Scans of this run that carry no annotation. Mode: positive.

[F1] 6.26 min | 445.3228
# > 40 %
151.0736	191.1048
# 10–40 %
196.0564
# ≤ 10 %
152.0784	95.0848	177.0892	151.0533	121.1013	161.1312	147.1194

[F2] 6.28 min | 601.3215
# > 40 %
341.3017
# 10–40 %
342.3052	155.0078
# ≤ 10 %
95.0844	98.9830	261.0288	335.0594	109.1007	343.3067	183.1178

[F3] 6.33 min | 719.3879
# > 40 %
719.3932
# 10–40 %
441.1699
# ≤ 10 %
519.2903	717.3930	491.2635	442.1664	161.1323	184.0676	259.2048	147.0863

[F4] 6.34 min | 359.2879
# > 40 %
135.1149	121.0999	107.0835	149.1317	95.0837
# 10–40 %
109.0989	147.1150	133.1000	177.1259	189.1624

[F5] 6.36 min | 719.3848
# > 40 %
719.3936
# 10–40 %
717.3784	441.1685
# ≤ 10 %
519.2877	491.2562	369.1907	442.1791	492.2640	249.1069	281.1708

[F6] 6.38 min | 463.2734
# > 40 %
337.2706
# 10–40 %
338.2737	155.0087	98.9820	183.0403	127.0130
# ≤ 10 %
109.0986	95.0829	121.0977	147.1144

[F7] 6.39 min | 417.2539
# > 40 %
417.2593
# 10–40 %
137.0570	177.0881	315.2267	370.3106	339.2293	147.1178
# ≤ 10 %
135.1127	191.1051	161.1295

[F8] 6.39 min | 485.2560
# > 40 %
148.9957	337.2698
# 10–40 %
485.2610	338.2739	223.0321	175.1489
# ≤ 10 %
147.1172	123.1133	377.2657	133.0967

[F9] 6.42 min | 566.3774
# > 40 %
165.0889
# 10–40 %
166.0927	427.3524
# ≤ 10 %
205.1195	428.3574	358.2832	426.3507	151.0736	191.1049	177.0884

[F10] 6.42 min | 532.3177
# > 40 %
372.2523
# 10–40 %
354.2411	373.2563	242.1126
# ≤ 10 %
95.0861	355.2494	374.2577	326.2454	119.0838	260.1302

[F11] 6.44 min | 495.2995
# > 40 %
155.0084
# 10–40 %
98.9814	184.0728
# ≤ 10 %
229.0487	173.0183	165.0898	123.1151	156.0145	109.0988	81.0686

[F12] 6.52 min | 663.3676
# > 40 %
663.3681	229.1531
# 10–40 %
491.2594	622.0172
# ≤ 10 %
209.0735	230.1569	413.1729	299.1308	205.1255	107.0844

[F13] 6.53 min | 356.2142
# > 40 %
135.0425
# 10–40 %
131.0465	136.0445	161.0592
# ≤ 10 %
103.0518	135.1156	94.0739	123.0437	201.0825	175.0784

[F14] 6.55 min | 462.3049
# > 40 %
337.2705	155.0072
# 10–40 %
98.9821	183.0395	127.0131	95.0840	338.1865	165.0917	149.0948	270.1229

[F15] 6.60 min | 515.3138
# > 40 %
515.3191
# ≤ 10 %
513.3237	267.1595	513.3572	275.1523	231.0739	107.0826	283.0785	184.0772	218.9909

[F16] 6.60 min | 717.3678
# > 40 %
717.3779
# 10–40 %
491.2557	467.1806
# ≤ 10 %
492.2645	685.2869	658.2983	475.2071	643.2625	615.2639	469.2812

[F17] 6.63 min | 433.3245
# > 40 %
273.2196	161.1306	255.2085
# 10–40 %
274.2237	370.3476
# ≤ 10 %
415.3203	414.3353	107.0860	121.0979	148.1093

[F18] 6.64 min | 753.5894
# > 40 %
359.2924
# 10–40 %
360.2957	341.2824	195.1360	323.2708	149.1310	249.1827
# ≤ 10 %
163.1469	209.1521	177.1626

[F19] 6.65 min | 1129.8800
# > 40 %
359.2921
# 10–40 %
360.2957	341.2815
# ≤ 10 %
323.2708	342.2843	195.1367	209.1516	263.1990	361.2982	249.1839

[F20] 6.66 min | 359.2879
# > 40 %
135.1145	149.1311	121.0989	107.0835	109.0994	95.0836	163.1464
# 10–40 %
133.0991	93.0681	195.1368

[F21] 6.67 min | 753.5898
# > 40 %
359.2923
# 10–40 %
360.2956	341.2822	149.1306	195.1361	323.2711
# ≤ 10 %
163.1465	249.1838	263.1987	209.1521

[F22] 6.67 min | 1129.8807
# > 40 %
359.2924
# 10–40 %
360.2959	341.2819
# ≤ 10 %
323.2718	195.1368	342.2857	249.1834	223.1678	209.1521	149.1312

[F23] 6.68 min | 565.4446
# > 40 %
359.2928
# 10–40 %
149.1306	360.2949	195.1370	163.1462	135.1150	341.2816	323.2698	249.1824	263.1981

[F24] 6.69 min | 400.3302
# > 40 %
135.1151	149.1311	109.0983	107.0835	163.1468	323.2718	359.2913	121.1001	95.0839
# 10–40 %
161.1302

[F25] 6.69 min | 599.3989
# > 40 %
221.1517
# 10–40 %
165.0905	203.1419	247.1691	599.4013	222.1545
# ≤ 10 %
287.1968	183.1139	166.0931	147.0780

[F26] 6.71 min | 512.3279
# > 40 %
494.3243	236.0910	341.2826
# 10–40 %
323.2704	149.1326	495.3253	177.1233	250.1052	159.1169	154.0467

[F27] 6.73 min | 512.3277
# > 40 %
494.3234	177.1250	341.2814	236.0906
# 10–40 %
323.2717	149.1312	495.3253	135.1153	163.1459	154.0495

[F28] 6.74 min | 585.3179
# > 40 %
341.3030
# 10–40 %
267.2659	558.0110	342.3085	109.0986	285.2764
# ≤ 10 %
268.2713	249.2550	95.0828	151.1476

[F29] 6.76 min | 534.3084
# > 40 %
184.0731	516.2964	104.1062
# 10–40 %
451.2753	119.0831	494.3306	231.2159	235.1193	121.0638	469.2701

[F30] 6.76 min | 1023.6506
# > 40 %
494.3236	512.3356
# 10–40 %
495.3264	341.2829	513.3385
# ≤ 10 %
496.3156	155.0702	323.2717	342.2775	184.0683

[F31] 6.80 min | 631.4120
# > 40 %
353.1982
# 10–40 %
335.1902	371.2087	354.2023	271.1194
# ≤ 10 %
253.1107	269.1051	319.2222	287.1147	336.1929

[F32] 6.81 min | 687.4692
# > 40 %
391.2442	319.2217
# 10–40 %
392.2486
# ≤ 10 %
320.2277	393.2496	353.1953	355.1573	353.1553	331.2147	247.0811

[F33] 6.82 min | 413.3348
# > 40 %
151.0736
# 10–40 %
191.1061	152.0802
# ≤ 10 %
192.1077	205.1207	165.0890	177.0860	353.1958	163.1097	213.1626

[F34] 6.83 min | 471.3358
# > 40 %
471.3418
# 10–40 %
321.2729	152.0679
# ≤ 10 %
205.0955	97.0302	196.0569	159.0784	203.1053	213.1695	135.1113

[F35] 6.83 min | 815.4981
# > 40 %
353.1952	447.2497	421.1833	251.1293	297.1407	259.0942	621.2773	207.0630	347.1720	393.1593

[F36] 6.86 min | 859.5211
# > 40 %
859.5336
# ≤ 10 %
121.1000	447.2547	551.2725	553.2520	177.1111	302.1830	437.1970	491.2764

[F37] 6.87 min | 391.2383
# > 40 %
391.2423
# 10–40 %
331.2294
# ≤ 10 %
225.0529	225.0350	353.1939	207.0029	280.9802	110.0562	217.1194	275.0808

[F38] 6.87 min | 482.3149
# > 40 %
341.3038
# 10–40 %
342.3086	310.3091
# ≤ 10 %
187.1466	173.1329	247.1656	155.0090	95.0858	311.3082	109.0968

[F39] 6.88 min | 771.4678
# > 40 %
397.2682	184.0755	162.0231	521.3857
# 10–40 %
211.0923	391.2395	407.2101	271.9780	471.2689	768.5331

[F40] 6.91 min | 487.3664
# > 40 %
250.0708
# 10–40 %
449.2558	232.0587	251.0751	164.0324	166.0458
# ≤ 10 %
233.0668	133.0985	165.0205	485.3466

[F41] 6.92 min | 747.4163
# > 40 %
747.4268	357.2774
# 10–40 %
339.2659	519.2925	375.2901	358.2810
# ≤ 10 %
340.2704	135.1169	469.1967	161.1318

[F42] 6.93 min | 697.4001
# > 40 %
449.2546	323.2585	639.4138	319.2250
# 10–40 %
401.2287	640.4098	301.1270	431.2463	320.2235	695.4550

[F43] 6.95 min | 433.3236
# > 40 %
255.2094	273.2199
# 10–40 %
256.2122	161.1304	274.2235	415.3202
# ≤ 10 %
147.1151	173.1311	159.1147	151.0746

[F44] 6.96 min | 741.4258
# > 40 %
683.4304	684.4272	161.1355	449.2603	357.2836
# 10–40 %
335.2567	267.1592	155.0709	197.0730	123.1152

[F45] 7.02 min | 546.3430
# > 40 %
487.2782
# 10–40 %
104.1060	341.3037	488.2823	146.9809
# ≤ 10 %
546.3485	489.2807	342.3043	211.1301	184.0720

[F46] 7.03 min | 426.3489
# > 40 %
324.3253	85.0252	144.1001	112.9984	339.2160
# 10–40 %
149.0945	335.1877	325.3245	135.1128	317.1792

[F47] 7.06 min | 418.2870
# > 40 %
136.0374
# 10–40 %
152.0345	154.0482	339.2189	218.0788	232.0915	246.1105	400.2861	180.0277	222.0741

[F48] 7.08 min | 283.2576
# > 40 %
107.0840	135.1153	121.1000	93.0680	95.0832	149.1315	109.0988	97.0633
# 10–40 %
111.0792	97.0990

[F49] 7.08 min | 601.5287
# > 40 %
265.2512	247.2410	283.2618
# 10–40 %
266.2549	149.1312	163.1469	153.1260	135.1152	167.1419	177.1621

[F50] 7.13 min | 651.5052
# > 40 %
351.2496
# 10–40 %
352.2537	323.2546
# ≤ 10 %
355.1936	353.2549	324.2575	337.1816	336.1739	614.4333

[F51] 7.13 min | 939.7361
# > 40 %
639.4851	357.2299
# 10–40 %
640.4894	375.2404	339.2201
# ≤ 10 %
358.2340	641.4914	376.2446	340.2224	380.2429

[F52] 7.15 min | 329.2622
# > 40 %
95.0837	109.1005
# 10–40 %
121.0994	240.2694	135.1135	81.0692	107.0832	79.0522	93.0676	97.1001

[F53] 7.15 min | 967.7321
# > 40 %
667.4816	357.2302
# 10–40 %
668.4829	639.4853	375.2400	640.4862
# ≤ 10 %
339.2219	669.4940	358.2325	376.2389

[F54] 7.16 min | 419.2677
# > 40 %
137.0597
# 10–40 %
339.2188	165.0878	138.0648	359.2566	163.0764	137.0384	191.1037	317.2384	136.0360

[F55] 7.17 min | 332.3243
# > 40 %
240.2662	91.0534
# 10–40 %
241.2708
# ≤ 10 %
257.2228	119.0843	121.0994	98.9729	133.1013	147.1080	261.1369

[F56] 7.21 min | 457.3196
# > 40 %
165.0896	321.2758
# 10–40 %
322.2795	295.1938	271.2050	135.1175	171.0289	155.0101	137.0592	119.0831

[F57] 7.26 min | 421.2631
# > 40 %
155.0100	183.0389	137.0594
# 10–40 %
98.9824	138.0629
# ≤ 10 %
419.2804	95.0810	123.1121	133.0961	145.1018

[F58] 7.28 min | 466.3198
# > 40 %
294.3148
# 10–40 %
295.3172	312.3261
# ≤ 10 %
165.0899	463.3013	155.0113	313.3259	448.3270	294.2589	296.3210

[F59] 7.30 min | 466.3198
# > 40 %
294.3151
# 10–40 %
295.3174	312.3253
# ≤ 10 %
165.0888	313.3310	392.2902	155.0092	448.3174	296.3213	98.9832

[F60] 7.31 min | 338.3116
# > 40 %
268.3004	338.3157
# 10–40 %
269.3036
# ≤ 10 %
148.1175	313.2038	254.2871	85.0130	133.0975	332.1982

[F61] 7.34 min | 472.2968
# > 40 %
196.0590	178.0492
# 10–40 %
160.0390	472.2983
# ≤ 10 %
197.0642	372.2515	134.0603	179.0527	238.0707	373.2552

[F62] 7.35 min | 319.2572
# > 40 %
113.0582	95.0465
# 10–40 %
165.0911	105.0684	119.0851	91.0518	147.1168
# ≤ 10 %
137.0972	133.0969	129.0674

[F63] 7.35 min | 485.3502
# > 40 %
321.2747
# 10–40 %
322.2798	188.0690	483.3399
# ≤ 10 %
99.0421	205.1010	319.2476	323.2771	338.2153	227.1060

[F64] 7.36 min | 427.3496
# > 40 %
165.0902
# 10–40 %
205.1222	166.0929
# ≤ 10 %
137.0952	206.1243	163.0746	95.0848	109.0991	149.0942	151.0771

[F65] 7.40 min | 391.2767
# > 40 %
137.0586	177.0901
# 10–40 %
165.0901	191.1051
# ≤ 10 %
109.0628	163.0747	138.0622	178.0943	151.0745	137.0954

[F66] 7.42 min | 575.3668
# > 40 %
517.3720
# 10–40 %
518.3841	519.3657	390.2372	279.1153	333.2067	492.2089

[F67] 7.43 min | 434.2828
# > 40 %
136.0383	154.0479
# 10–40 %
141.1252	147.1158	133.0988	161.1302	416.2770	95.0831	253.2518	107.0848

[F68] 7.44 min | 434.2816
# > 40 %
136.0382
# 10–40 %
154.0493	141.1251	123.1170
# ≤ 10 %
95.0847	416.2803	137.0444	108.0440	276.1566	253.2522

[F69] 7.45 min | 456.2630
# > 40 %
438.2651
# 10–40 %
439.2658
# ≤ 10 %
165.0864	185.1312	115.0295	189.1634	439.3437	105.0675	233.1615	339.2320

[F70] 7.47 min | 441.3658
# > 40 %
165.0900
# 10–40 %
313.2774	183.0399	133.0990	203.1817	159.1160	98.9826
# ≤ 10 %
155.0081	163.1455	191.1080

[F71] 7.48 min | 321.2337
# > 40 %
113.0578	95.0481	121.0990	159.1147	145.1008	105.0680
# 10–40 %
91.0521	131.0820	93.0686	321.2382

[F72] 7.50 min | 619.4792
# > 40 %
321.2393
# 10–40 %
322.2428
# ≤ 10 %
540.0061	477.9895	558.0162	323.2448	475.9937	393.9695	455.9872	413.9772

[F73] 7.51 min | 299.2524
# > 40 %
95.0851	109.1003	123.1153	141.1252	107.0841	133.1000
# 10–40 %
81.0676	119.0844	161.1317	91.0534

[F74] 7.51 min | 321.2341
# > 40 %
113.0603	91.0531	105.0680	165.0915	175.1469
# 10–40 %
133.1012	147.1146	121.0996	149.1346	197.1501

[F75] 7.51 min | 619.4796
# > 40 %
321.2393
# 10–40 %
322.2426
# ≤ 10 %
540.0066	323.2458	477.9881	558.0179

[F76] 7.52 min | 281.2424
# > 40 %
95.0835	105.0697	91.0525	109.0981	119.0837
# 10–40 %
123.1143	133.1007	107.0848	81.0676	93.0681

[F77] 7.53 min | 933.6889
# > 40 %
635.4549
# 10–40 %
636.4585	355.2150	373.2251
# ≤ 10 %
637.4612	337.2043	356.2195	374.2290	638.4614	338.2072

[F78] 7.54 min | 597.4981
# > 40 %
299.2576
# 10–40 %
141.1264	253.2525	263.2366	281.2463	300.2601	245.2272
# ≤ 10 %
109.1002	123.1142	235.2415

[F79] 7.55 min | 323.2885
# > 40 %
95.0840	109.0996	107.0841	121.1005	105.0685	91.0528
# 10–40 %
147.1163	133.0978	135.1157	119.0836

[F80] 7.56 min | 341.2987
# > 40 %
121.0998	95.0842	107.0834	135.1153	109.0992	105.0681	93.0684	133.0997	91.0534	147.1161

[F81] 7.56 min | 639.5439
# > 40 %
299.2582
# 10–40 %
141.1266	253.2514	263.2355	245.2257	281.2470	300.2586	135.1157	323.2936	287.2729

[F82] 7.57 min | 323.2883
# > 40 %
95.0842	109.0989	121.0995	107.0836	93.0682	135.1157	91.0528
# 10–40 %
147.1151	119.0852	133.0990

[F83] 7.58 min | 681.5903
# > 40 %
323.2943	287.2733	121.0999	135.1154	305.2839
# 10–40 %
109.0999	95.0837	175.1475	161.1317	149.1310

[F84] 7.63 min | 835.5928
# > 40 %
485.3586	484.3535	373.2339
# 10–40 %
486.3607
# ≤ 10 %
487.3631	374.2425	321.2741	184.0708	833.4995	483.3354

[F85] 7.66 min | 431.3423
# > 40 %
151.0748
# 10–40 %
177.0900	203.1046
# ≤ 10 %
371.1953	191.1060	152.0723	165.0900	215.0544	178.0915	217.1222

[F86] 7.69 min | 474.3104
# > 40 %
196.0597	178.0489
# 10–40 %
160.0397
# ≤ 10 %
197.0634	134.0590	179.0516	153.0400	132.0472	180.0614	165.0921

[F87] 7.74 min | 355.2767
# > 40 %
133.1024	91.0519	95.0863	295.1920	105.0688	161.1331	121.1006	147.1181	119.0847	106.0712

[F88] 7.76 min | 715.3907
# > 40 %
491.2627	465.2102	492.2632
# 10–40 %
247.1292	466.2145	119.0879	248.1338
# ≤ 10 %
307.2241	171.1196	519.2874

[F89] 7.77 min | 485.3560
# > 40 %
485.3574
# 10–40 %
321.2755
# ≤ 10 %
95.0860	322.2751	483.3448	165.0867	123.0406	316.2933	283.2654	171.0337

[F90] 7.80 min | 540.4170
# > 40 %
340.3202
# 10–40 %
283.2619	341.3254	540.4236
# ≤ 10 %
102.0911	284.2706	123.1172	128.1050	366.3342	184.0691

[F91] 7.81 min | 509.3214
# > 40 %
245.0481	165.0890	205.1223
# 10–40 %
285.0786
# ≤ 10 %
246.0519	206.1257	177.0900	256.2656	142.0281	283.2678

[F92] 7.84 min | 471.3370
# > 40 %
471.3433
# 10–40 %
178.0496	321.2712	196.0629
# ≤ 10 %
213.0853	469.3367	356.3217	145.0244	179.0637

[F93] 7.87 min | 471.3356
# > 40 %
471.3425
# 10–40 %
321.2736
# ≤ 10 %
151.0716	173.0592	213.0927	469.2982	322.2763	390.0966	196.0619	161.1311

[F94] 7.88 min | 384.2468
# > 40 %
135.0430
# 10–40 %
131.0472	136.0438	161.0595
# ≤ 10 %
187.0723	384.2507	145.0650	159.0425	107.0477	149.0582

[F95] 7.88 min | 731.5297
# > 40 %
377.2654
# 10–40 %
378.2688	376.3167
# ≤ 10 %
377.3192	184.0728	379.2712	391.2469	362.1936	375.2493	471.3501

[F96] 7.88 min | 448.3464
# > 40 %
191.1058
# 10–40 %
164.0831	189.0898	192.1104
# ≤ 10 %
151.0746	152.0790	203.1028	163.0779	430.3422	165.0891

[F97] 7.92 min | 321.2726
# > 40 %
95.0838	91.0528	105.0683	107.0839	109.0995
# 10–40 %
93.0683	119.0840	133.1001	131.0847	113.0586

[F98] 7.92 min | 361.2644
# > 40 %
98.9728	189.1149	107.0861	116.9861	198.1277	95.0820	134.9942	121.0987	153.0078
# 10–40 %
102.9655

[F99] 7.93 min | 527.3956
# > 40 %
198.1273	189.1216	358.2638	377.2358
# 10–40 %
98.9730	358.7639	335.2239	378.2372	116.9847	321.2770

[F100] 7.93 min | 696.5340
# > 40 %
361.2708	358.2626
# 10–40 %
358.7649	198.1268	189.1211
# ≤ 10 %
362.2737	377.2368	359.2659	360.2617	359.7656

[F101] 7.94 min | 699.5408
# > 40 %
361.2706
# 10–40 %
362.2740	358.2632
# ≤ 10 %
198.1273	358.7650	189.1211	359.2644	377.2356	363.2780

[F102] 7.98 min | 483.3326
# > 40 %
319.2607
# 10–40 %
320.2638	481.3739	168.0689	111.1206	131.0777	139.0751	321.9601	481.3319
# ≤ 10 %
331.2192

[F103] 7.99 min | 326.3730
# > 40 %
186.2194
# 10–40 %
186.1965	184.2070	233.0678	149.1314	187.2212
# ≤ 10 %
243.8860

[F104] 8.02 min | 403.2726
# > 40 %
151.0747
# 10–40 %
191.1064	123.0781	205.1197
# ≤ 10 %
177.0920	152.0790	373.9648	317.1979	175.1127	117.9555

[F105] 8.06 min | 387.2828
# > 40 %
191.1058
# 10–40 %
151.0747	205.1199	177.0906	192.1099
# ≤ 10 %
175.1124	176.0833	189.1247	219.1392	163.1174

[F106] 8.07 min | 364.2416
# > 40 %
136.0372
# 10–40 %
346.2386	110.0589	154.0477
# ≤ 10 %
347.2370	108.0411	203.1062	339.2249	109.1039	337.2019

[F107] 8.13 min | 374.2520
# > 40 %
337.2039
# 10–40 %
149.0109	338.2086	319.1931	167.0226	355.2152	130.9999
# ≤ 10 %
119.0832	263.2347	107.0827

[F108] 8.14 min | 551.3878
# > 40 %
337.2045
# 10–40 %
149.0112	319.1938	167.0222	338.2102	263.2379	131.0006	355.2154	337.2735	393.2335

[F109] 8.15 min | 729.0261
# > 40 %
377.2658
# 10–40 %
374.2584	337.2042	378.2688
# ≤ 10 %
374.7598	197.1181	375.2539	393.2286	243.1426	338.2111

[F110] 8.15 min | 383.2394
# > 40 %
335.1633	173.1078	107.0838	333.1522	109.0985
# 10–40 %
223.0952	95.0829	157.0193	201.0142	150.9853

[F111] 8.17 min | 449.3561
# > 40 %
151.0747	191.1065	177.0899
# 10–40 %
165.0905	205.1217	192.1086
# ≤ 10 %
135.0793	152.0791	189.0916	203.1011

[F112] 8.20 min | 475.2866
# > 40 %
251.0468	307.1092	363.1741
# 10–40 %
308.1113
# ≤ 10 %
252.0508	364.1766	317.1724	251.0124	419.2267	335.1850

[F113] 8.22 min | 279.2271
# > 40 %
95.0840	109.0992
# 10–40 %
81.0664	91.0530	135.1155	105.0674	107.0824	121.1014	131.0852	149.1329

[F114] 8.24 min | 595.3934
# > 40 %
317.1781	335.1890
# 10–40 %
318.1819	336.1897
# ≤ 10 %
358.2082	319.1829	593.4476	207.0597	119.0841	235.1283

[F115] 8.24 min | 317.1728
# > 40 %
297.1378	146.9936	95.0855	187.1094	315.2203	165.0055	193.0415	97.9653	189.0442	247.0989

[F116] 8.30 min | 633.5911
# > 40 %
95.0837	109.0999	123.1155	263.2722	281.2809	111.1155	137.1299
# 10–40 %
317.1804	335.1932	299.2946

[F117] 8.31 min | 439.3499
# > 40 %
203.1801	189.1634
# 10–40 %
191.1768	147.1171	95.0836	133.0990	201.1601	135.1149	107.0833	217.1960

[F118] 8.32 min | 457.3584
# > 40 %
203.1780	191.1789
# 10–40 %
189.1635	204.1827	249.1859	107.0854	147.1158
# ≤ 10 %
163.1459	217.1965	135.1165

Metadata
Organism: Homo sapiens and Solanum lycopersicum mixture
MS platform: maXis
Preparation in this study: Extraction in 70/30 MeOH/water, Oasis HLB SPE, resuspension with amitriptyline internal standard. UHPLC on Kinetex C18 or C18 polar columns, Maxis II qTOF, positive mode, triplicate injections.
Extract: 70/30 methanol/water, SPE Oasis HLB
Serum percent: 20
Material: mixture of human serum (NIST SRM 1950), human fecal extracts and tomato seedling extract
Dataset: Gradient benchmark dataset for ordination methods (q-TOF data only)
